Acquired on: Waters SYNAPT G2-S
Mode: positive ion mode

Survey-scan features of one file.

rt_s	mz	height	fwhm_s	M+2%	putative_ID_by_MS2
160	249.075	3.4e3	22	-
160	121.066	3.2e3	25	-
160	207.138	2.9e3	17	-
160	253.180	2.7e3	20	-
160	175.076	2.6e3	41	-
165	121.029	6.6e5	13	-
165	232.986	5.8e4	17	-
165	109.065	9.2e3	17	-
165	134.061	8.1e3	25	-
165	206.080	8.0e3	22	-
165	151.076	4.9e3	17	-
165	193.086	3.8e3	17	-
165	290.103	2.8e3	70	-
169	344.207	2.2e4	20	-
169	221.079	8.6e3	12	-
169	296.150	8.5e3	17	-
169	413.082	4.2e3	34	-
169	285.186	4.0e3	24	-
169	249.111	3.8e3	54	-
169	429.210	3.2e3	22	-
169	113.987	3.0e3	29	-
174	279.132	1.5e5	16	-
174	257.150	7.8e4	32	-
174	208.095	4.6e4	16	-
174	399.126	2.3e4	16	-
174	223.094	1.0e4	16	-
174	240.123	9.1e3	29	-
174	316.212	7.6e3	20	-
174	407.095	7.5e3	29	-
174	427.194	6.5e3	16	-
174	471.219	4.9e3	16	-
174	147.078	4.7e3	16	-
174	129.067	4.5e3	25	-
174	137.060	4.2e3	16	-
174	227.126	3.8e3	25	-
174	262.105	3.5e3	33	-
174	111.081	3.2e3	17	-
174	307.115	3.2e3	24	-
174	175.149	2.8e3	25	-
174	251.126	2.6e3	37	-
177	451.194	1.4e4	17	-
177	367.137	8.1e3	17	-
177	239.090	7.3e3	17	-
177	287.100	7.2e3	29	-
177	425.178	6.3e3	20	-
177	453.208	5.8e3	32	-
177	207.100	4.6e3	25	-
177	217.159	4.4e3	29	-
177	120.082	4.2e3	17	-
177	197.081	3.9e3	20	-
177	265.105	3.8e3	20	-
181	209.079	1.0e4	15	-
181	304.154	8.7e3	20	-
181	151.076	5.6e3	20	-
181	123.081	5.4e3	20	-
181	323.158	4.1e3	29	-
181	381.115	3.0e3	20	-
186	191.071	4.3e4	20	-	C11H11O3+
186	272.186	4.0e4	15	-
186	330.228	2.2e4	17	-
186	217.084	4.9e3	25	-
186	365.120	4.5e3	24	-
186	163.076	4.3e3	17	-
186	177.092	3.6e3	13	-
189	284.186	3.5e4	17	-
189	463.158	2.7e4	17	-
189	369.207	2.6e4	17	-
189	291.132	1.4e4	13	-
189	449.178	6.5e3	17	-
189	247.133	5.8e3	17	-
189	229.121	5.1e3	37	-
189	269.150	4.9e3	13	-
189	225.111	4.3e3	29	-
189	107.050	3.1e3	21	-
189	327.106	3.0e3	25	-
189	179.071	2.8e3	17	-
194	351.105	9.2e3	25	-
194	387.163	7.4e3	12	-
194	188.071	6.9e3	32	-
194	427.157	6.4e3	21	-
194	199.022	6.2e3	17	-
194	130.066	5.6e3	17	-
194	455.225	4.9e3	24	-
194	146.061	4.3e3	25	-
194	427.194	4.0e3	20	-
194	253.105	2.8e3	17	-
194	209.116	2.7e3	49	-
197	345.152	7.5e4	20	-
197	385.147	1.3e4	17	-
197	346.222	7.9e3	13	-
197	305.186	5.5e3	17	-
197	423.163	3.6e3	28	-
197	473.199	3.5e3	28	-
197	409.146	3.1e3	28	-
197	313.105	2.6e3	37	-
202	332.243	6.4e3	20	-
202	203.070	5.7e3	15	-
202	235.169	3.4e3	15	-
202	239.126	3.0e3	24	-
202	407.096	2.7e3	20	-
206	342.228	3.2e4	15	-
206	221.079	2.5e4	17	-
206	237.044	1.1e4	17	-
206	411.199	1.1e4	12	-
206	135.081	6.6e3	17	-
206	163.076	3.1e3	17	-
209	349.090	2.6e4	20	-
209	344.243	7.6e3	15	-
209	302.196	6.3e3	20	-
209	225.110	5.6e3	15	-
209	358.223	5.3e3	45	-
214	267.121	7.9e3	24	-
214	469.201	7.0e3	20	-
214	370.155	5.1e3	25	-
214	305.186	4.4e3	17	-
214	231.136	3.6e3	17	-
217	383.131	5.2e4	12	-
217	483.147	2.5e4	25	-
217	130.066	2.0e4	17	-
217	207.101	6.3e3	17	-
217	421.147	4.1e3	17	-
217	307.115	4.0e3	17	-
217	497.125	3.0e3	20	-
217	477.136	2.9e3	20	-
222	131.050	6.7e4	21	-
222	449.141	3.7e4	28	-
222	103.055	3.7e4	13	-
222	233.117	4.3e3	17	-
222	118.066	4.0e3	17	-
226	425.178	6.2e3	25	-
226	481.131	4.9e3	17	-
226	425.143	4.8e3	17	-
226	269.136	2.9e3	15	-
226	263.089	2.8e3	25	-
226	407.131	2.7e3	60	-
231	237.957	1.0e4	12	-
231	176.986	8.5e3	24	-
231	273.076	5.4e3	20	-
231	121.029	4.2e3	15	-
231	185.115	3.9e3	20	-
231	188.987	2.7e3	24	-
238	471.183	3.9e3	20	-
242	509.162	3.0e4	25	-
242	197.081	1.3e4	20	-
242	265.105	6.8e3	17	-
242	409.110	5.5e3	25	-
242	333.131	5.3e3	33	-
242	328.212	4.8e3	17	-
242	397.146	4.3e3	12	-
242	287.202	3.2e3	20	-
242	435.126	2.7e3	28	-
242	133.065	2.6e3	28	-
246	227.059	1.2e4	13	-
246	211.095	6.3e3	21	-
246	306.137	5.8e3	20	-
246	286.202	5.3e3	28	-
246	233.077	5.1e3	25	-
246	409.147	3.4e3	20	-
251	369.152	2.5e6	13	2	C16H26NaO8+
251	311.149	1.4e5	13	-
251	135.117	4.1e4	13	-
251	265.144	3.7e4	13	-
251	385.122	3.5e4	21	-
251	193.121	3.4e4	13	-
251	107.086	2.4e4	21	-
251	193.063	2.4e4	13	-
251	247.133	2.0e4	17	-
251	184.057	1.8e4	13	-
251	275.128	1.4e4	21	-
251	231.138	7.0e3	24	-
251	249.148	6.3e3	21	-
251	118.066	5.7e3	17	-
251	105.071	4.7e3	17	-
251	219.139	4.5e3	28	-
251	172.977	4.3e3	17	-
251	123.081	4.1e3	32	-
251	401.087	3.9e3	33	-
251	199.021	3.8e3	24	-
251	159.117	3.4e3	17	-
251	163.113	3.4e3	32	-
251	143.086	3.1e3	32	-
251	519.220	3.1e3	32	-
251	201.127	3.0e3	28	-
251	285.185	3.0e3	25	-
251	267.120	2.9e3	25	-
251	145.102	2.8e3	17	-
251	147.117	2.8e3	17	-
251	133.102	2.7e3	17	-
254	293.147	4.1e5	13	-
254	271.165	1.2e5	13	-
254	130.066	5.2e4	25	-
254	429.173	3.4e4	20	-
254	130.050	2.4e4	13	-
254	315.129	1.2e4	13	-
254	129.067	1.1e4	13	-
254	125.097	8.7e3	13	-
254	505.241	7.6e3	20	-
254	295.152	6.0e3	13	-
254	253.155	4.3e3	20	-
259	409.183	4.0e3	32	-
259	193.087	2.7e3	40	-
262	223.073	3.9e3	17	-
262	450.175	3.7e3	12	-
266	369.152	5.1e5	12	-	C16H26NaO8+
266	193.062	3.0e4	12	-
266	385.119	1.8e4	12	-
266	311.149	1.7e4	12	-
266	391.134	1.6e4	12	-
266	184.057	1.2e4	20	-
266	293.138	1.1e4	12	-
266	193.121	9.1e3	15	-
266	135.117	8.7e3	12	-
266	431.122	7.8e3	20	-
266	400.081	6.9e3	15	-
266	275.128	6.7e3	23	-
266	107.086	6.1e3	12	-
266	265.144	5.7e3	23	-
266	403.090	4.7e3	28	-
266	247.133	3.9e3	23	-
266	303.132	3.5e3	16	-
266	519.255	3.2e3	17	-
266	283.153	3.0e3	23	-
266	407.167	2.9e3	12	-
271	330.228	5.6e4	13	-
274	285.185	3.2e3	23	-
274	411.162	2.7e3	20	-
282	379.100	2.9e3	25	-
282	452.193	2.7e3	20	-
287	286.201	1.3e6	12	-	C15H28NO4+
287	303.086	4.8e4	23	-
287	227.128	4.1e4	20	-
287	501.100	2.1e4	23	-
287	249.110	5.0e3	15	-
287	308.183	4.3e3	15	-
291	180.102	6.5e3	12	-
291	190.934	4.5e3	93	-
291	268.911	4.1e3	89	11
291	424.190	4.1e3	12	-
291	137.988	3.8e3	100	-
291	195.912	3.6e3	116	-
294	267.121	4.5e4	15	2
294	449.178	1.4e4	15	-
294	283.085	4.5e3	20	-
294	113.964	4.0e3	121	-
294	151.076	3.1e3	15	-
294	209.117	3.0e3	15	-
299	330.228	1.4e4	15	-
299	473.239	3.1e3	33	-
307	363.105	5.5e3	21	-
307	133.065	3.1e3	23	-
315	463.157	2.8e4	12	-
315	151.076	5.9e3	20	-
315	247.133	2.5e3	16	-
319	497.141	3.8e4	20	-
319	170.060	2.2e4	12	-
322	286.201	3.8e4	12	-
322	308.185	7.3e3	23	-
322	401.177	2.6e3	25	-
327	328.212	1.2e4	16	-
330	330.227	1.4e4	20	-
330	371.168	8.2e3	13	-
330	345.179	3.3e3	28	-
339	222.110	1.2e4	20	-
339	125.096	3.6e3	12	-
343	369.151	1.3e4	15	-
343	435.199	3.8e3	20	-
347	465.195	3.3e4	33	-
347	298.202	7.7e3	12	-
347	341.121	4.9e3	20	-
347	365.193	2.8e3	17	-
350	519.220	2.0e5	20	-	C25H36NaO10+
350	330.228	6.3e4	15	-
350	331.228	3.9e4	12	-
350	303.196	3.8e4	32	-
350	257.190	3.5e4	29	-
350	288.217	3.4e4	12	-
350	285.185	2.9e4	20	-
350	450.176	2.0e4	15	-
350	469.204	1.2e4	15	-
350	356.243	1.0e4	15	-
350	259.092	5.2e3	17	-
350	497.237	5.0e3	20	-
350	480.186	4.2e3	20	-
350	199.148	3.7e3	20	-
350	467.188	3.6e3	15	-
350	159.117	3.5e3	70	-
350	229.143	2.9e3	33	-
350	128.063	2.8e3	15	-
350	143.086	2.7e3	15	-
350	141.070	2.7e3	15	-
355	180.102	1.4e4	17	-
355	528.191	1.3e4	25	-
355	463.157	8.7e3	12	-
355	247.133	5.1e3	12	-
355	203.107	4.7e3	17	-
355	229.123	3.7e3	17	-
355	151.076	3.2e3	12	-
355	477.172	3.1e3	20	-
355	372.238	3.1e3	15	-
359	308.186	2.1e5	22	-
359	455.224	2.0e4	17	-
359	249.112	1.5e4	17	-
359	435.199	1.3e4	17	-
359	411.199	8.1e3	17	-
359	451.157	5.2e3	17	-
359	147.081	4.1e3	20	-
359	241.075	3.2e3	20	-
359	427.159	3.0e3	17	-
364	300.217	5.3e5	13	-	C16H30NO4+
364	145.065	5.3e4	17	-
364	455.188	1.9e4	17	-
364	253.143	1.0e4	22	-
364	115.055	1.0e4	22	-
364	314.222	7.7e3	25	-
364	163.076	6.3e3	25	-
364	521.234	5.5e3	13	-
364	117.070	4.3e3	25	-
364	263.127	3.6e3	25	-
364	247.093	3.6e3	17	-
364	471.220	3.3e3	34	-
364	119.086	2.7e3	61	-
367	464.191	5.3e4	13	-	C23H30NO9+
367	288.160	3.6e4	25	-
367	331.226	2.7e4	17	-
367	533.235	2.2e4	17	-
367	486.173	1.2e4	32	-
367	310.141	9.1e3	16	-
367	291.119	8.6e3	17	-
367	449.178	4.4e3	20	-
367	489.248	4.3e3	29	-
367	351.141	3.6e3	24	-
367	203.070	3.3e3	20	-
372	565.261	8.6e4	29	-	C27H42NaO11+
372	356.243	1.9e4	20	-
372	457.204	1.7e4	12	-
372	525.268	6.1e3	16	-
372	507.257	5.6e3	25	-
372	412.284	5.2e3	33	-
372	297.167	4.9e3	16	-
372	207.103	3.2e3	24	-
372	409.146	3.0e3	24	-
372	354.228	2.7e3	37	-
376	310.202	1.1e6	12	-
376	365.121	8.4e4	17	-
376	358.259	4.4e4	17	-
376	347.222	4.4e4	12	-
376	564.249	2.6e4	16	-
376	329.211	2.5e4	16	-
376	251.128	2.4e4	17	-
376	199.022	1.5e4	25	-
376	149.097	8.1e3	17	-
376	189.089	7.6e3	17	-
376	121.102	7.5e3	17	-
376	490.264	6.9e3	12	-
376	299.201	5.9e3	16	-
376	411.162	4.3e3	53	-
376	317.211	3.5e3	20	-
376	172.976	3.3e3	58	-
376	281.135	2.7e3	16	-
376	145.102	2.7e3	49	-
379	300.217	1.2e5	16	-
379	505.241	1.4e4	12	-
379	271.206	1.1e4	20	-
379	253.195	8.1e3	24	-
379	237.111	7.3e3	21	-
379	133.102	3.6e3	24	-
379	373.274	3.3e3	16	-
379	233.117	3.2e3	16	-
379	281.173	3.1e3	16	-
379	427.194	3.0e3	37	-
379	123.117	2.9e3	24	-
379	461.176	2.6e3	21	-
379	151.112	2.5e3	46	-
384	367.136	2.7e4	17	-
384	336.217	2.1e4	17	-
384	549.267	1.6e4	17	-
384	302.175	1.5e4	17	-
384	344.244	1.1e4	24	-
384	201.055	1.1e4	29	-
384	476.191	9.1e3	22	-
384	333.242	7.3e3	16	-
384	311.163	5.2e3	21	-
384	353.157	3.1e3	22	-
384	191.106	2.6e3	54	-
384	509.271	2.5e3	41	-
388	302.233	3.3e5	17	-
388	287.200	4.4e4	17	-	C19H27O2+
388	413.178	3.8e4	17	-
388	435.198	1.9e4	17	-
388	231.141	1.6e4	17	-
388	305.186	8.7e3	22	-
388	135.117	6.5e3	17	-
388	201.164	6.2e3	17	-
388	269.191	5.0e3	29	-
388	237.147	4.8e3	33	-
388	551.281	4.7e3	29	-
388	349.199	2.9e3	41	-
388	481.204	2.6e3	37	-
393	312.217	2.0e5	17	-
393	439.194	1.0e4	21	-
